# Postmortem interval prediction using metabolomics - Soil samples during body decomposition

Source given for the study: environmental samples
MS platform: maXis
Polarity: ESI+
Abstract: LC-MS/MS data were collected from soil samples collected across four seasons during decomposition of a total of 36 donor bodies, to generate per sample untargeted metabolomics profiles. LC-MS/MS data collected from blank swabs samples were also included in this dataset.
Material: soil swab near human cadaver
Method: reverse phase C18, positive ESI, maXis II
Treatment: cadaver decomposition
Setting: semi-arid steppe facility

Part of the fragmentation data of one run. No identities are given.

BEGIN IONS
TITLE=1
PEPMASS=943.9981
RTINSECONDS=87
179.070 12
299.934 9
337.097 13
346.255 12
447.273 12
498.506 9
657.995 8
902.022 7
922.040 11
943.991 100
END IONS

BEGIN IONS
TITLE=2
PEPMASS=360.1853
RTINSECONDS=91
105.021 7
105.039 13
149.050 8
163.078 100
164.080 13
183.098 6
198.989 6
199.038 6
334.070 5
343.149 6
END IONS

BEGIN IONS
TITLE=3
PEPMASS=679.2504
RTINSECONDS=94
335.041 2
337.103 58
338.107 15
339.106 4
349.010 2
364.962 3
365.045 3
365.131 100
366.142 26
367.149 3
END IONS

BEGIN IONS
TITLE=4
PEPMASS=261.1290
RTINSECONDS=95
127.120 11
179.033 7
207.145 7
231.058 8
254.864 6
261.129 100
END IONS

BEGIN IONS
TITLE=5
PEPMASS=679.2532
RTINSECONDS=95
337.038 3
337.102 73
338.076 4
338.109 12
339.109 3
365.040 8
365.090 19
365.136 100
366.072 4
366.135 28
END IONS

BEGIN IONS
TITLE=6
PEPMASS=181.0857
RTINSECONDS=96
165.124 5
181.085 100
END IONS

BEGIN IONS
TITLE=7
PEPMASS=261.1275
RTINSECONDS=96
139.041 33
143.940 19
216.054 18
233.056 100
235.154 53
236.909 49
237.063 42
END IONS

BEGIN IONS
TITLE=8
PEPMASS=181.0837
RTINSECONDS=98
97.971 5
105.033 8
131.982 8
159.940 2
159.970 16
177.981 10
181.084 100
END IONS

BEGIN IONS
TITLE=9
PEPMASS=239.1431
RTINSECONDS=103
105.029 6
133.085 45
163.076 29
170.978 9
177.103 25
193.082 27
195.123 28
233.058 26
239.143 100
END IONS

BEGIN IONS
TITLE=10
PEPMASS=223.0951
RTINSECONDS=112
91.048 4
100.982 2
125.097 6
179.001 6
205.075 7
218.962 3
223.098 100
END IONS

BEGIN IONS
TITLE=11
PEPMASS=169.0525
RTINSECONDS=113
85.030 11
123.043 13
123.111 14
141.061 21
151.074 3
169.055 100
END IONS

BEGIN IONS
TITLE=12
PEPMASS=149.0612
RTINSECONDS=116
89.120 9
105.034 27
106.024 9
131.052 6
131.986 8
132.005 5
149.062 100
END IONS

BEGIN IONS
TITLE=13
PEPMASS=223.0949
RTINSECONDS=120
121.097 7
159.969 10
184.803 2
189.042 7
223.095 100
END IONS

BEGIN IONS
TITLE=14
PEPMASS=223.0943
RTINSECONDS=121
89.107 30
133.073 87
160.986 45
202.817 30
204.019 93
205.079 100
END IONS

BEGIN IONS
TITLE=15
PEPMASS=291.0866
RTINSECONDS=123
91.049 18
123.048 68
139.038 100
147.045 41
161.054 17
165.020 14
165.053 36
178.996 21
207.074 88
261.027 16
END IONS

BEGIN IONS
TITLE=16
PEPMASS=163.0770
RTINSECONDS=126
105.036 38
106.037 38
128.077 5
163.076 100
END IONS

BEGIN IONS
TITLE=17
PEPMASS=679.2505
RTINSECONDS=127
225.161 2
337.107 64
338.104 13
339.110 6
365.017 3
365.046 4
365.137 100
366.138 29
367.143 6
END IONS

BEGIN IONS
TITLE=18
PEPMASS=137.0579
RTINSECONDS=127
136.060 12
136.921 13
137.015 17
137.060 100
END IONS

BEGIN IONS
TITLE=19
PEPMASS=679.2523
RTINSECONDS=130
337.102 48
338.109 14
339.112 3
365.033 2
365.135 100
366.140 28
367.125 2
END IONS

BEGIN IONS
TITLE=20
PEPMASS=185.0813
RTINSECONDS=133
81.066 9
126.058 10
142.011 6
143.074 10
154.067 10
167.047 9
167.084 20
167.112 14
168.068 7
185.078 100
END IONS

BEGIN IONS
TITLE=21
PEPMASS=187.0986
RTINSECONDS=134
91.050 24
95.091 19
107.089 12
123.067 21
123.086 25
124.090 43
141.094 14
143.996 17
151.071 26
169.086 100
END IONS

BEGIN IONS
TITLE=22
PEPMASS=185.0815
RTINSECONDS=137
108.091 15
108.927 13
121.105 16
142.826 5
158.138 12
160.974 12
166.088 16
167.102 8
169.090 13
185.077 100
END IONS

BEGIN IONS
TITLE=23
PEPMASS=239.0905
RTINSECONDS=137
105.036 18
116.984 16
137.011 12
163.071 21
164.081 15
167.079 11
221.122 11
221.230 14
233.072 14
239.088 100
END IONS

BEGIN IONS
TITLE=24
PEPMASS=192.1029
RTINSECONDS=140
124.255 3
192.104 100
END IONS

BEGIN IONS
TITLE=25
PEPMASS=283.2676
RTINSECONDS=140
99.118 67
108.094 49
157.114 47
165.083 54
178.997 58
181.155 56
199.166 73
205.131 50
265.151 100
266.144 74
END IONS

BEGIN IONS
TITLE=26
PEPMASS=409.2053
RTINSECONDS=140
133.056 16
237.050 12
239.058 15
240.087 12
251.107 11
265.070 15
339.219 24
391.202 44
407.190 38
409.206 100
END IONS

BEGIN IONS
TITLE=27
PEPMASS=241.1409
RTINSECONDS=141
85.067 100
105.012 32
111.083 77
125.058 89
145.030 92
159.081 63
181.069 86
189.086 69
198.081 58
223.127 45
END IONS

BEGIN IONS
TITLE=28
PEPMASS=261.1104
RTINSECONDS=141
99.045 44
109.098 100
169.071 56
198.952 79
224.125 89
225.102 71
225.147 77
243.098 53
243.121 52
244.132 76
END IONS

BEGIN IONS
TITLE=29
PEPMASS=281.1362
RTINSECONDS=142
105.074 13
109.068 12
126.099 12
167.067 12
185.085 13
246.241 13
263.243 15
265.129 14
275.045 12
281.136 100
END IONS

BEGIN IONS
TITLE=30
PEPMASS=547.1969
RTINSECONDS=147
233.083 23
234.064 6
283.144 3
283.156 4
317.133 3
337.020 5
337.108 100
338.091 16
339.083 3
339.113 4
END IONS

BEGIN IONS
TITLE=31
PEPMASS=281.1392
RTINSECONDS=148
110.110 46
150.097 56
165.144 49
176.113 49
181.080 63
247.250 58
265.037 51
265.139 100
265.252 50
267.043 53
END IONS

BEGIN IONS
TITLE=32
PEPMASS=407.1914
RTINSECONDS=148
163.083 31
192.067 23
233.070 37
245.006 23
282.068 33
348.183 33
349.144 23
349.190 25
390.174 25
407.191 100
END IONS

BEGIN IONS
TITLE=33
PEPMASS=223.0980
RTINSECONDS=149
119.090 100
121.095 88
131.085 72
139.101 67
158.968 69
181.047 90
192.872 75
198.949 77
212.062 72
215.036 80
END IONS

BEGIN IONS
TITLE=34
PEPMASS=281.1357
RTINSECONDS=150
105.039 7
109.060 6
161.062 6
167.080 5
179.006 5
223.084 5
245.114 5
265.140 29
265.214 7
281.134 100
END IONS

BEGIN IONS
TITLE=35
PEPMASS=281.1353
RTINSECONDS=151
97.093 9
143.111 9
157.098 12
205.093 10
263.120 10
265.104 11
265.145 17
265.253 15
279.153 10
281.138 100
END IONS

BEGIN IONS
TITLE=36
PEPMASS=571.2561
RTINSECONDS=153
163.111 39
181.120 61
227.110 38
245.126 43
245.145 42
263.103 28
263.150 100
325.162 30
337.106 45
569.219 30
END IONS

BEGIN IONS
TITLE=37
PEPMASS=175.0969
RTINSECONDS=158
83.089 1
84.068 4
95.091 2
111.083 14
129.094 2
139.058 4
157.059 2
157.089 14
175.099 100
END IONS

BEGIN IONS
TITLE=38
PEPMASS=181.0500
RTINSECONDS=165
85.024 31
95.088 100
159.955 60
END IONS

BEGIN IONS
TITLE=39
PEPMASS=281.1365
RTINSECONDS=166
95.083 6
106.043 4
143.101 4
172.031 4
172.059 5
181.165 4
221.088 5
247.235 8
263.089 4
281.134 100
END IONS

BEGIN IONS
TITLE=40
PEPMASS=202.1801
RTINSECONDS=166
95.083 51
99.084 45
105.033 49
143.010 20
143.087 42
143.103 100
143.986 16
END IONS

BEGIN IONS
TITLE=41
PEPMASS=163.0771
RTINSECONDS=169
105.000 14
105.030 24
107.081 14
163.076 100
END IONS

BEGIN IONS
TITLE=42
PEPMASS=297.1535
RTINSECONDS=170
107.086 15
199.056 16
209.100 18
223.065 17
237.096 44
238.093 17
262.131 16
275.087 16
279.130 100
280.143 16
END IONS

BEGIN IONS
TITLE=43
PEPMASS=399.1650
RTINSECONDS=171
181.047 20
219.100 18
221.117 20
233.120 34
234.123 17
251.130 100
252.130 28
269.147 14
337.035 11
397.216 12
END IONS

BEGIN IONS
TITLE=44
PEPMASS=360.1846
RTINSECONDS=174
149.061 11
163.075 100
164.076 18
165.075 9
181.042 10
223.161 8
245.086 9
253.086 13
277.096 9
311.140 8
END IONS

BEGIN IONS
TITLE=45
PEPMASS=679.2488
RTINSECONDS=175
335.186 2
337.107 52
338.114 12
343.097 3
365.136 100
366.081 3
366.136 24
367.115 2
367.139 5
367.205 3
END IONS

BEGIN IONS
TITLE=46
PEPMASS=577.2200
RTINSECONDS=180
261.114 4
265.132 3
265.153 4
267.169 3
337.035 3
337.101 24
365.138 22
366.144 3
575.222 3
577.228 100
END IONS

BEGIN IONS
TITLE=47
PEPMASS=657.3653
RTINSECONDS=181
97.022 9
108.028 10
130.078 8
181.043 17
197.035 11
238.983 9
337.065 9
337.103 9
347.155 9
657.356 100
END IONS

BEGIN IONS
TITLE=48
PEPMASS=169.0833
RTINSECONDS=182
99.040 100
107.078 81
145.984 73
151.112 52
END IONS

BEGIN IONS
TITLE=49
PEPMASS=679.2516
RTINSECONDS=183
167.065 2
307.142 2
337.106 48
338.114 11
339.102 4
365.002 3
365.137 100
366.141 23
367.147 4
367.196 3
END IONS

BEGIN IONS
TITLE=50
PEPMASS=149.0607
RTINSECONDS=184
105.033 18
149.061 100
END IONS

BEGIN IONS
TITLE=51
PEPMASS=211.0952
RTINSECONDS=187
81.074 3
98.982 4
105.036 4
106.038 5
113.091 3
137.052 4
149.041 9
149.060 21
150.063 9
211.092 100
END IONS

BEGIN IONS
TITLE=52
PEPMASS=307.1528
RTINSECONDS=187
182.095 2
228.042 2
231.992 2
236.138 2
239.957 2
245.199 2
249.144 2
291.196 2
305.133 2
307.153 100
END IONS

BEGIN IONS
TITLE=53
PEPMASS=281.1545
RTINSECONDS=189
105.068 13
107.050 97
133.064 45
161.098 14
177.005 14
187.112 88
188.121 14
249.077 11
268.094 11
281.157 100
END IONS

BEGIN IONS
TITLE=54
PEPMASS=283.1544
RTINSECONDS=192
123.123 86
125.087 66
141.128 88
149.138 79
163.083 94
167.142 100
188.112 92
253.080 87
261.049 65
265.257 75
END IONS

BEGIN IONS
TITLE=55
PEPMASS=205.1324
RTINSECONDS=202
105.038 52
149.014 42
160.987 43
178.123 100
189.130 49
END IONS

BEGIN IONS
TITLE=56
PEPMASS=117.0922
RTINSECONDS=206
75.042 8
87.047 9
90.017 3
99.079 9
117.090 100
END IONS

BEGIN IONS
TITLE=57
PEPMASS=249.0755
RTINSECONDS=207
104.913 28
129.017 64
129.032 73
129.051 100
151.025 58
160.995 79
189.149 39
194.999 66
196.047 34
215.102 42
END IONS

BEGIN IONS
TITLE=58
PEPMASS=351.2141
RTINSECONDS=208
133.085 8
181.095 11
182.061 13
230.148 9
249.145 11
250.150 14
333.300 13
349.168 25
349.239 14
351.215 100
END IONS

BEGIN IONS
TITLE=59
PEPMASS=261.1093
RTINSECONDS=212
93.061 76
95.089 76
97.095 72
109.104 57
131.081 67
198.950 75
225.161 87
243.165 88
245.080 93
248.089 100
END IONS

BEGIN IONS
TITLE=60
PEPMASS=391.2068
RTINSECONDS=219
157.052 8
179.083 7
202.072 7
223.132 9
225.029 9
247.085 8
258.105 8
389.200 18
389.250 37
391.210 100
END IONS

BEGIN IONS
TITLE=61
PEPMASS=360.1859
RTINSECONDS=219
105.038 27
161.142 11
163.073 100
164.080 29
166.107 11
247.082 13
281.094 11
282.103 20
323.199 17
325.082 12
END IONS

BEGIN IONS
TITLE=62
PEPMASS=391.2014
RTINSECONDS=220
210.118 6
223.149 8
245.137 12
245.164 7
302.145 8
339.107 7
373.133 8
373.182 10
375.182 8
389.253 100
END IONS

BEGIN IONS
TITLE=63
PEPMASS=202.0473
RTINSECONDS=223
89.918 5
183.053 20
202.050 100
END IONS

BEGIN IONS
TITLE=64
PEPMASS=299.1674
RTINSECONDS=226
146.077 21
169.067 28
172.042 21
197.061 25
198.080 23
211.077 56
213.090 23
257.240 55
281.152 100
282.158 24
END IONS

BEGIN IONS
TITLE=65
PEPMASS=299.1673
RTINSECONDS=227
153.134 37
165.074 27
172.117 27
197.047 33
203.089 27
207.144 32
211.058 56
211.083 39
225.082 41
281.156 100
END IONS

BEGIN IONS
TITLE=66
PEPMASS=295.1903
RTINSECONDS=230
209.068 21
209.118 100
210.115 18
237.086 19
253.139 20
257.249 32
277.110 18
277.160 24
279.133 19
293.174 20
END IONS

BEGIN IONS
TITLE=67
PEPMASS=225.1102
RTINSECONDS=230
85.102 67
107.083 59
109.030 80
163.052 97
179.075 98
191.109 73
207.150 89
209.152 66
209.201 100
END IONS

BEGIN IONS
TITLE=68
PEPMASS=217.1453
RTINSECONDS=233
105.037 32
106.041 21
111.047 16
140.862 21
159.105 12
160.996 15
211.064 13
214.984 20
215.013 30
217.149 100
END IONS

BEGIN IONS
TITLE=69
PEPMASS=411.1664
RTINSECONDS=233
149.094 8
168.111 6
179.196 8
209.114 7
253.102 6
291.123 7
292.129 6
351.142 12
409.236 14
411.165 100
END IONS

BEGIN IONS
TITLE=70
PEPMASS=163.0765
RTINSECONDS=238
91.053 8
105.034 55
163.078 100
END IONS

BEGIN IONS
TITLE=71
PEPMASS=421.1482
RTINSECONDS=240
133.062 23
173.062 27
261.087 31
261.111 35
367.190 24
383.206 34
419.208 31
419.240 33
419.287 24
421.150 100
END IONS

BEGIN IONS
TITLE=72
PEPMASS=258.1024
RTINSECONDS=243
105.035 49
163.073 86
164.079 100
165.082 21
173.118 26
197.014 67
215.016 20
223.111 26
239.137 57
240.132 61
END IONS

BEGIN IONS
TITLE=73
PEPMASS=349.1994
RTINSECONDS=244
127.080 45
145.077 43
171.118 30
209.108 38
223.134 31
227.139 37
276.120 35
314.097 37
347.157 100
347.247 32
END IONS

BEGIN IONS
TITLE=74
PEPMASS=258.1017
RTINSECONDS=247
117.095 26
118.084 23
163.078 80
164.081 47
165.080 28
197.012 49
215.024 100
221.156 28
240.129 26
258.099 45
END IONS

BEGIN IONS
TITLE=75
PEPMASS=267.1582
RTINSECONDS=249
99.082 62
135.108 79
156.991 76
161.053 82
161.116 83
163.085 81
169.127 57
189.107 54
249.123 46
263.076 100
END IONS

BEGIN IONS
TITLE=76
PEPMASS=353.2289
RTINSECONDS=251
99.047 4
175.085 3
175.114 7
197.044 4
199.014 4
267.059 4
307.128 4
307.198 4
351.213 19
353.229 100
END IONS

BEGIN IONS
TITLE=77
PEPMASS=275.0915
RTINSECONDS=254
125.070 7
141.092 10
189.119 7
233.080 9
250.931 10
257.138 6
257.166 13
271.112 7
273.136 7
275.094 100
END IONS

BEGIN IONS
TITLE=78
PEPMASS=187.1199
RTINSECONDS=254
134.103 94
141.088 88
164.024 100
169.118 85
END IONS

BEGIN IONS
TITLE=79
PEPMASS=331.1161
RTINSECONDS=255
104.039 4
107.080 3
123.081 3
149.060 33
165.138 3
275.128 3
305.125 3
314.224 3
329.188 3
331.116 100
END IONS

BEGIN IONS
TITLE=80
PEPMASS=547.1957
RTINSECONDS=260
233.064 9
233.084 9
249.150 5
307.167 5
335.169 5
336.975 6
337.033 9
337.104 100
338.099 16
545.255 5
END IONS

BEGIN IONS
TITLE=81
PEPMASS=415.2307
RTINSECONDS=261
125.089 10
163.066 10
171.110 10
189.107 16
192.119 9
227.099 16
227.130 18
359.213 9
413.220 12
415.231 100
END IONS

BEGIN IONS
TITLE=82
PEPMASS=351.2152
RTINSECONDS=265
95.082 7
173.098 4
186.112 7
197.048 4
215.157 5
223.137 6
349.149 5
349.203 20
349.246 5
351.220 100
END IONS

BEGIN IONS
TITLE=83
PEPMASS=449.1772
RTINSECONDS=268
161.052 6
209.079 6
233.062 7
249.129 8
333.101 9
334.201 6
377.934 6
442.085 7
447.216 18
449.174 100
END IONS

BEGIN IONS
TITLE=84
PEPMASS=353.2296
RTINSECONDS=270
99.038 13
171.119 13
183.044 14
197.134 14
235.134 13
243.157 15
317.199 19
351.156 18
351.216 100
353.228 66
END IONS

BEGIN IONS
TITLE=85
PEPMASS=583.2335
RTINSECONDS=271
159.117 11
201.125 16
337.105 16
403.156 10
403.173 13
463.196 9
523.228 13
581.255 11
581.340 9
583.235 100
END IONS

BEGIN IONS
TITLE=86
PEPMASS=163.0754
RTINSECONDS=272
91.051 6
105.019 19
105.034 34
106.024 6
123.985 2
140.029 10
163.078 100
END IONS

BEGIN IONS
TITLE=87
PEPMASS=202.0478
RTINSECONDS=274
87.032 27
113.107 5
147.943 8
184.139 27
202.048 100
END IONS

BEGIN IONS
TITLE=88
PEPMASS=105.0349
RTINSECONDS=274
104.097 11
105.034 100
END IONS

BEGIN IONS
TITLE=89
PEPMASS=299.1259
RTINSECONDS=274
91.057 15
99.041 14
107.051 16
115.093 15
155.099 15
157.072 13
195.137 13
257.251 20
277.042 14
299.128 100
END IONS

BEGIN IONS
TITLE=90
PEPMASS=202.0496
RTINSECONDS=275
121.094 21
122.040 20
170.096 21
187.097 19
202.049 100
END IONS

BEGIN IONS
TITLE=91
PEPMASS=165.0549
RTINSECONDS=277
105.033 9
106.036 21
119.088 10
163.080 10
165.057 100
END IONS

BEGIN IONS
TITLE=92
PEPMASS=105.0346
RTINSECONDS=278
105.032 100
105.070 22
END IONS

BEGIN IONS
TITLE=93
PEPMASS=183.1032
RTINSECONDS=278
112.958 100
136.115 75
156.128 79
156.141 82
165.090 90
END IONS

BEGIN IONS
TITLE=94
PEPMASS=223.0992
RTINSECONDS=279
101.063 9
107.087 10
123.078 10
141.076 9
149.028 61
177.054 100
178.053 9
186.095 8
205.102 8
207.132 13
END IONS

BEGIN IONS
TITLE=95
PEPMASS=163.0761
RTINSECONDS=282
105.031 59
105.069 5
121.028 11
163.078 100
END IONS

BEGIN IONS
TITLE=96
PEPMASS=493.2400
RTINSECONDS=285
214.043 7
218.109 6
223.137 6
233.074 6
253.136 6
283.125 7
469.074 7
491.220 8
491.259 15
493.237 100
END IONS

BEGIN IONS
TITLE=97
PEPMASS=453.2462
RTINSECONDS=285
203.099 17
213.107 16
234.071 14
239.131 16
264.119 16
335.194 18
451.142 15
451.194 28
451.247 32
453.243 100
END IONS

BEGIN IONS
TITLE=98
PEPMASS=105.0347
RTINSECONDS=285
105.005 17
105.032 100
105.072 16
END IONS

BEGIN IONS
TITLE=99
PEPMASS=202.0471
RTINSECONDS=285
121.097 11
123.121 19
163.147 14
191.050 12
199.057 19
202.047 100
END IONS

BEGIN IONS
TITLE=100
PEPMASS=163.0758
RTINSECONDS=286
105.022 29
105.035 73
121.105 13
135.107 16
163.073 100
END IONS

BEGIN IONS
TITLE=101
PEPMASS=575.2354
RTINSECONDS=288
170.125 13
227.134 13
233.083 8
245.107 8
261.110 52
335.219 9
337.110 100
338.104 26
365.130 68
366.135 12
END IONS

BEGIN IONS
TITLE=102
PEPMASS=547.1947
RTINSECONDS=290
149.061 7
211.122 9
229.144 6
233.077 20
261.100 6
269.150 9
337.038 11
337.106 100
338.105 30
529.293 6
END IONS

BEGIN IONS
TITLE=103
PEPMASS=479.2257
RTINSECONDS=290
105.034 9
106.038 9
123.036 13
143.085 11
167.112 11
185.092 9
233.078 100
242.127 10
269.125 15
477.273 20
END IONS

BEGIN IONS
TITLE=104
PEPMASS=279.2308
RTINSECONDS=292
95.085 20
96.097 24
121.078 15
153.095 22
181.117 20
207.047 18
209.155 14
238.137 16
261.227 31
279.227 100
END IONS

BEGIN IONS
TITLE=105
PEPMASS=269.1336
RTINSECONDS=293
90.059 81
95.091 100
113.065 88
151.102 65
185.119 76
211.139 64
211.180 56
267.049 63
267.105 74
267.157 56
END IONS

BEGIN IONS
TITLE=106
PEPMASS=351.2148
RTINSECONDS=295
117.091 28
149.059 28
193.170 35
207.099 35
237.118 42
298.182 34
314.153 33
315.188 27
349.162 69
349.207 100
END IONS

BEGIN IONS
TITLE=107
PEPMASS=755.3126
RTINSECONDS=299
195.118 8
245.136 10
365.135 14
455.200 11
456.205 9
635.265 35
636.266 9
695.290 37
696.267 11
755.312 100
END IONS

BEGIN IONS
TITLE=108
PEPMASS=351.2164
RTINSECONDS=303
81.030 63
211.111 51
227.099 52
231.162 61
254.219 53
259.204 49
301.104 51
304.199 55
315.223 70
349.183 100
END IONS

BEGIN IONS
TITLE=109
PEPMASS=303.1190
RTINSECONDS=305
193.105 42
227.125 92
235.099 42
243.061 62
250.187 58
259.120 45
268.162 41
271.035 37
301.140 100
301.178 43
END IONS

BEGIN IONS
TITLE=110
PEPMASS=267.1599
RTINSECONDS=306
107.035 10
181.116 10
197.128 16
206.152 12
215.002 10
220.133 10
249.224 11
254.028 14
265.150 10
267.158 100
END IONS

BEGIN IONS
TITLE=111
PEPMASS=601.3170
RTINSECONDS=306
227.128 39
261.111 55
365.139 87
366.144 23
397.215 22
413.205 22
415.222 42
583.310 61
598.328 100
599.331 40
END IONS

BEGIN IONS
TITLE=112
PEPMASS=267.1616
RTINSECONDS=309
107.082 18
135.077 27
149.095 28
196.996 21
209.152 23
231.134 23
241.186 21
251.207 30
265.195 24
267.162 100
END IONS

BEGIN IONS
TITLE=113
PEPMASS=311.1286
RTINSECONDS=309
99.024 34
142.945 22
165.124 24
209.074 22
267.199 23
277.201 23
293.208 30
295.198 24
309.208 23
311.131 100
END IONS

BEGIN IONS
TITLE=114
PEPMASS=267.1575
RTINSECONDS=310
95.086 25
113.100 26
125.135 42
131.086 32
155.112 36
215.031 28
222.224 25
224.163 32
225.044 26
267.160 100
END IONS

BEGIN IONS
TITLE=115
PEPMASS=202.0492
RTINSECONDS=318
159.964 10
165.983 10
183.077 13
202.048 100
END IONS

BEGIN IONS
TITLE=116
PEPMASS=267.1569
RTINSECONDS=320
98.091 16
99.113 38
109.064 81
127.076 55
215.028 63
218.103 100
249.151 53
265.188 41
END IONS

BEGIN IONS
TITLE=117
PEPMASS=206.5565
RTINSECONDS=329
89.062 11
105.033 100
106.037 18
137.132 10
149.123 15
162.004 13
165.105 16
171.115 13
179.008 13
195.045 20
END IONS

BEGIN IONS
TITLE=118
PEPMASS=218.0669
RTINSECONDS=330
105.020 100
105.036 81
105.110 13
139.075 34
160.994 64
161.997 24
176.986 19
179.004 41
180.005 37
215.029 52
END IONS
